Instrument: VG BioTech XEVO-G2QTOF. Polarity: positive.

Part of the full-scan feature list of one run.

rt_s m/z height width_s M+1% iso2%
15 186.956 6.1e2 19 - -
26 186.956 8.9e2 16 - -
33 128.950 5.8e2 13 - -
45 110.008 3.8e4 6 - -
45 128.019 1.6e4 6 17 15
45 200.973 1.6e4 4 - -
45 223.989 1.6e4 4 - -
45 151.035 1.1e4 6 19 21
45 111.009 6.3e3 4 - -
45 112.006 6.0e3 6 5 -
45 182.961 6.0e3 4 - -
45 224.989 4.6e3 4 - -
45 202.971 4.5e3 4 - -
45 225.987 4.5e3 4 - -
45 201.974 4.5e3 4 - -
45 132.998 3.3e3 6 - -
45 382.927 2.7e3 3 - -
45 86.992 2.5e3 4 13 -
45 268.948 2.3e3 4 - -
45 183.963 1.7e3 7 - -
45 105.002 1.6e3 4 - -
45 156.012 1.4e3 6 - -
45 270.946 1.3e3 3 - -
45 133.999 6.6e2 3 - -
45 73.532 5.5e2 3 - -
45 94.045 5.2e2 6 - -
51 176.091 8.5e3 4 - -
51 173.128 7.1e3 4 - -
51 104.106 3.7e3 4 - -
51 158.080 1.6e3 4 - -
51 140.070 1.0e3 5 - -
52 148.060 2.9e4 5 7 -
52 130.049 2.5e4 5 6 -
52 160.096 1.4e4 6 - -
52 184.072 4.4e3 5 - -
52 142.086 3.4e3 3 - -
52 84.044 2.5e3 5 - -
52 102.054 2.4e3 5 - -
52 134.043 2.1e3 5 - -
52 259.127 1.8e3 5 - -
53 98.984 2.0e3 7 - -
53 162.112 6.2e2 9 - -
56 138.054 1.5e4 4 - -
56 116.070 9.4e2 6 - -
57 127.038 2.8e3 6 18 -
57 187.108 2.5e3 3 - -
57 261.037 2.0e3 4 - -
57 543.134 1.6e3 6 - -
57 325.113 1.6e3 3 - -
57 145.050 1.5e3 6 - -
57 204.086 1.4e3 7 - -
57 286.093 1.3e3 3 - -
57 124.039 1.3e3 4 - -
57 163.059 1.1e3 6 - -
57 157.049 1.1e3 4 - -
57 229.156 1.0e3 5 - -
57 490.175 9.5e2 6 - -
57 111.043 9.2e2 3 - -
57 205.118 8.9e2 3 - -
57 128.106 8.4e2 4 - -
57 186.077 6.7e2 4 - -
57 69.034 6.1e2 5 - -
57 206.103 6.0e2 6 - -
57 97.028 5.6e2 7 - -
58 381.079 2.4e4 7 14 10
58 132.138 8.2e3 5 - -
58 144.101 5.9e3 5 9 -
58 130.122 5.1e3 4 10 -
58 146.118 2.3e3 6 - -
58 160.133 1.4e3 5 - -
58 396.035 1.4e3 6 - -
58 174.113 1.2e3 7 - -
58 129.053 1.1e3 4 - -
58 142.121 1.1e3 4 - -
58 251.138 9.4e2 5 - -
58 279.046 7.9e2 9 - -
58 85.028 6.9e2 6 - -
58 215.139 5.5e2 4 - -
59 263.016 1.6e3 7 - -
59 174.076 7.1e2 5 - -
59 337.090 5.5e2 5 - -
60 202.144 5.4e2 5 - -
65 160.060 2.4e3 4 8 -
65 277.934 6.1e2 4 - -
67 277.971 1.8e3 5 11 -
67 205.950 1.2e3 6 - -
67 321.961 5.9e2 8 - -
69 202.951 6.5e2 3 - -
70 202.949 7.4e2 6 - -
70 188.091 7.9e2 6 - -
70 118.086 6.0e2 4 - -
72 202.952 6.6e2 9 - -
74 256.082 5.7e2 3 - -
74 124.039 5.4e2 3 - -
74 146.116 7.7e2 10 - -
75 130.122 1.3e3 4 15 -
75 263.955 5.8e2 8 - -
75 230.989 5.3e2 5 - -
76 175.021 5.3e2 3 - -
77 132.137 5.6e3 3 7 -
77 160.060 1.3e3 4 - -
79 147.028 7.9e2 11 - -
79 335.941 5.6e2 9 - -
80 160.131 5.5e2 5 - -
83 335.938 7.6e2 8 - -
83 269.147 6.1e2 1 - -
84 162.075 6.6e2 7 - -
84 263.957 6.1e2 4 - -
85 130.050 5.7e2 3 - -
85 229.155 5.4e2 5 - -
87 269.150 1.9e3 4 17 -
87 230.990 5.6e2 10 - -
88 147.028 1.2e3 9 5 -
88 129.018 4.8e3 16 7 -
88 139.002 3.7e3 14 - -
88 157.013 1.6e3 18 - -
88 144.102 7.7e2 6 - -
89 111.008 1.1e3 13 - -
89 175.023 7.1e2 8 - -
91 393.984 1.6e3 9 - -
91 437.972 1.2e3 7 - -
91 438.980 8.3e2 6 - -
91 263.956 6.8e2 7 14 -
91 409.019 5.1e2 5 - -
96 251.139 9.6e2 6 - -
97 160.108 1.0e3 8 - -
100 141.957 6.6e2 10 - -
102 153.041 5.8e2 7 - -
104 202.144 5.3e2 6 - -
105 332.132 5.5e2 3 - -
106 258.129 1.1e3 6 24 -
106 182.081 7.8e2 6 - -
106 165.054 5.6e2 4 - -
107 241.155 1.2e3 10 20 -
109 121.064 1.2e5 6 10 1
109 138.091 1.9e4 6 10 -
109 143.080 7.3e2 6 - -
109 93.070 7.0e2 7 - -
109 174.124 7.6e2 4 - -
110 249.123 1.5e4 7 16 -
110 267.134 6.8e2 11 - -
111 125.566 6.7e2 7 - -
112 232.097 3.6e3 9 15 -
112 190.049 6.7e2 9 - -
113 125.065 3.7e3 8 - -
113 132.101 3.5e3 6 4 -
113 86.096 7.4e2 8 - -
114 158.960 9.0e2 16 - -
114 178.051 5.2e2 12 - -
114 186.073 5.2e2 8 - -
115 269.150 3.1e3 5 - -
117 341.135 2.2e3 6 15 -
117 229.155 1.1e3 9 - -
118 619.216 9.3e3 6 32 -
118 297.145 2.6e3 5 15 -
118 485.212 1.1e3 5 - -
118 265.137 1.0e3 8 34 -
119 264.132 1.2e3 8 - -
120 308.197 3.2e3 8 26 -
120 197.081 1.2e3 4 - -
120 146.165 7.0e2 8 - -
121 211.059 8.5e2 6 - -
121 445.162 5.9e2 10 - -
122 247.107 2.1e3 8 - -
122 286.092 6.6e2 5 - -
122 221.091 6.5e2 5 - -
122 151.075 3.4e4 6 9 -
122 168.101 8.6e3 5 7 -
124 371.148 5.5e2 6 - -
126 605.235 1.9e3 9 - -
126 292.604 1.5e3 5 - -
126 265.119 8.4e2 5 - -
127 281.113 4.3e3 5 - -
127 422.192 2.1e3 8 22 11
128 341.132 1.8e3 4 - -
129 249.123 1.9e4 6 17 -
129 232.096 1.2e3 10 - -
129 489.209 6.4e2 6 - -
129 357.237 1.1e3 7 28 -
129 280.141 8.9e2 5 29 -
129 606.234 6.1e2 7 - -
130 634.235 1.4e3 5 - -
130 253.154 1.0e3 5 - -
130 304.165 9.6e2 5 - -
130 249.625 5.6e2 8 - -
132 413.190 2.1e3 4 - -
132 306.181 1.1e3 8 - -
133 251.139 1.0e5 5 16 2
133 234.112 3.1e3 5 - -
133 163.038 2.3e3 8 12 -
133 257.120 1.2e3 7 - -
134 125.064 8.1e2 6 - -
134 322.214 7.9e2 10 - -
136 264.129 7.8e2 7 26 -
136 192.065 6.8e2 5 - -
137 301.105 1.6e3 7 50 -
137 601.204 1.5e3 14 33 -
137 427.149 1.1e3 14 22 -
137 131.048 6.2e2 5 - -
137 166.086 1.4e4 5 11 -
137 120.080 8.3e3 5 8 -
137 425.162 7.2e2 13 - -
137 285.125 6.9e2 5 - -
137 250.634 6.1e2 5 - -
138 413.191 1.9e3 4 - -
140 635.240 5.7e2 9 - -
140 425.170 5.2e2 8 - -
141 603.218 3.4e3 6 26 -
141 158.961 9.2e2 17 - -
141 400.154 8.2e2 1 26 -
142 227.102 7.8e2 3 - -
142 602.212 5.8e2 5 - -
142 633.241 6.5e2 8 - -
142 297.142 5.6e2 9 29 -
143 279.134 2.0e4 4 17 -
143 322.212 1.1e3 8 - -
143 262.107 7.2e2 4 - -
143 327.154 6.5e2 4 - -
145 251.139 5.4e5 5 14 2
145 234.112 1.6e4 5 16 -
145 163.038 8.5e3 5 9 -
145 501.270 7.5e3 3 - -
145 220.117 3.0e3 5 - -
146 221.126 1.1e3 4 - -
149 249.122 4.9e4 5 16 -
149 125.064 5.1e3 5 - -
149 232.095 3.9e3 5 - -
149 178.049 1.4e3 7 12 -
149 247.105 6.0e2 7 - -
150 235.143 8.2e3 4 11 -
150 277.599 5.9e2 6 - -
150 402.661 5.7e2 5 - -
151 147.042 5.2e2 5 - -
152 422.191 2.5e3 4 26 -
152 425.162 7.2e2 9 49 -
152 232.155 6.9e2 4 - -
154 180.101 4.0e3 4 - -
154 248.091 2.6e3 6 - -
154 633.229 1.2e3 11 - -
154 281.099 1.1e3 4 - -
154 199.059 8.2e2 4 - -
156 240.609 2.0e3 7 31 -
156 249.624 1.7e3 6 - -
156 335.108 6.1e2 5 - -
157 241.617 2.3e3 6 26 -
157 426.167 8.0e2 7 - -
157 250.131 8.5e3 6 25 -
157 603.220 2.0e3 6 37 -
157 499.255 5.8e2 5 19 -
157 233.105 5.3e2 4 - -
158 422.192 1.7e3 3 - -
158 472.184 5.6e2 6 - -
160 178.050 7.2e3 4 9 -
160 311.160 2.7e3 4 20 -
161 265.155 1.1e5 6 17 2
161 177.054 8.7e3 6 - -
162 281.150 2.9e4 5 17 -
162 279.134 6.5e3 6 - -
162 448.195 3.6e3 5 - -
162 280.141 3.5e3 6 - -
162 235.144 2.3e3 5 - -
162 193.050 2.3e3 5 - -
162 163.039 9.1e2 7 - -
162 313.138 7.4e2 9 - -
162 247.107 7.3e2 7 - -
162 434.168 5.6e2 18 37 -
165 287.115 1.6e3 6 - -
166 559.243 2.2e3 6 - -
166 307.169 1.3e3 5 - -
167 309.143 6.7e2 10 - -
168 601.203 3.7e3 6 25 -
168 602.220 7.0e2 12 - -
168 188.070 4.1e4 6 13 -
168 205.097 1.8e4 6 12 -
168 146.060 1.3e3 5 - -
170 250.130 7.8e3 10 35 -
170 241.617 2.4e3 7 30 -
170 311.159 1.7e3 4 - -
170 499.256 5.5e2 12 - -
173 456.182 7.3e2 6 28 -
173 427.152 7.0e2 9 - -
173 617.234 6.4e2 8 - -
173 265.154 7.5e4 6 17 1
173 177.054 4.5e3 6 10 -
173 663.334 1.9e3 3 - -
175 264.123 7.6e2 3 - -
175 504.208 7.3e2 3 - -
176 520.241 1.3e3 5 21 -
176 425.165 7.7e2 23 - -
176 555.247 7.8e2 4 15 -
177 207.101 1.7e3 5 - -
177 461.195 5.3e2 7 - -
178 440.170 5.5e2 9 - -
180 158.961 9.4e2 37 - -
180 250.632 1.2e3 4 - -
181 603.219 3.7e3 12 33 -
181 426.172 7.5e2 6 - -
182 309.090 1.7e4 4 16 5
183 352.132 6.1e2 6 - -
185 163.038 9.1e4 6 11 1
185 355.102 4.7e4 6 18 4
185 559.110 6.3e3 6 - -
185 393.058 3.5e3 6 - -
185 353.087 3.1e3 6 21 -
185 400.158 1.6e3 6 - -
185 181.050 1.0e3 9 - -
185 337.092 8.3e2 5 - -
186 498.196 5.7e2 6 - -
188 468.211 3.5e3 5 - -
190 322.121 1.2e4 5 18 -
190 217.154 4.1e3 5 - -
190 470.228 3.9e3 5 19 -
190 601.208 1.1e3 8 - -
191 581.234 8.5e3 5 29 5
191 601.198 6.9e2 6 - -
192 603.211 1.3e3 7 - -
192 622.269 6.5e2 3 - -
193 426.173 1.1e3 6 - -
194 264.125 6.1e2 7 - -
194 472.244 1.6e3 5 - -
194 265.148 5.9e2 3 - -
194 217.154 1.6e3 4 - -
196 631.205 5.5e2 4 - -
197 441.115 4.1e3 4 - -
197 420.187 3.6e3 4 - -
197 295.104 1.6e3 3 - -
199 177.053 5.6e2 6 - -
199 293.111 6.6e2 2 - -
199 251.142 7.4e2 3 - -
200 384.191 1.3e3 3 - -
201 227.128 1.9e3 6 10 -
201 197.117 6.7e2 3 - -
202 209.117 1.2e3 6 - -
202 248.091 1.0e3 6 - -
202 191.106 8.1e2 4 - -
202 350.115 6.4e2 14 - -
202 181.049 5.2e2 5 - -
203 179.033 1.8e3 6 - -
203 468.213 1.7e3 5 - -
203 193.049 1.1e3 4 - -
205 163.038 1.2e4 4 10 -
205 470.230 2.1e3 6 32 -
205 355.102 1.3e3 5 22 -
205 393.058 7.4e2 4 - -
206 603.219 9.2e3 5 30 7
206 604.206 6.3e2 5 - -
207 217.158 6.6e2 5 - -
208 240.159 3.3e3 4 - -
208 199.147 6.4e2 4 - -
208 207.137 1.5e4 4 12 -
208 189.127 2.9e3 3 14 -
208 425.157 2.7e3 4 22 7
208 225.148 2.1e3 3 - -
208 370.132 1.9e3 4 - -
208 387.202 1.6e3 4 - -
208 211.132 1.3e3 4 - -
208 432.260 1.2e3 4 - -
208 149.095 1.1e3 4 - -
208 163.111 1.1e3 4 - -
208 451.159 1.0e3 3 - -
208 251.143 9.2e2 7 - -
208 123.080 6.2e2 3 - -
208 388.145 6.2e2 3 - -
209 421.146 1.6e3 3 - -
209 135.116 6.9e2 4 - -
209 400.222 5.5e2 6 - -
209 130.050 5.2e2 3 - -
211 147.043 1.9e3 4 - -
211 592.300 7.9e2 5 - -
211 422.108 5.9e2 4 - -
213 235.180 3.8e4 4 18 1
213 216.123 1.3e3 5 - -
213 197.117 1.0e3 5 - -
213 158.002 5.7e2 16 - -
214 362.173 6.3e2 2 - -
215 158.961 8.2e2 16 - -
216 437.148 2.4e3 4 - -
216 427.150 1.9e3 4 30 -
216 155.106 6.2e2 4 - -
216 504.240 5.2e2 3 - -
217 224.164 1.0e3 5 - -
218 603.220 3.3e3 5 - -
219 666.223 8.1e2 5 - -
219 688.259 5.4e2 2 - -
220 636.248 1.0e3 3 38 27
222 624.284 6.1e2 8 45 20
222 664.205 5.5e2 5 - -
222 177.054 1.2e3 3 16 -
222 409.142 6.7e2 4 - -
222 219.149 1.7e4 5 17 -
222 202.122 2.0e3 3 - -
222 625.158 5.6e2 4 - -
224 588.270 5.3e2 6 - -
224 705.234 5.7e2 3 - -
225 331.080 5.5e2 3 - -
225 523.146 1.2e3 4 - -
226 263.149 2.1e3 4 - -
226 395.192 1.3e3 4 - -
226 133.049 7.8e2 4 - -
226 417.171 7.6e2 6 - -
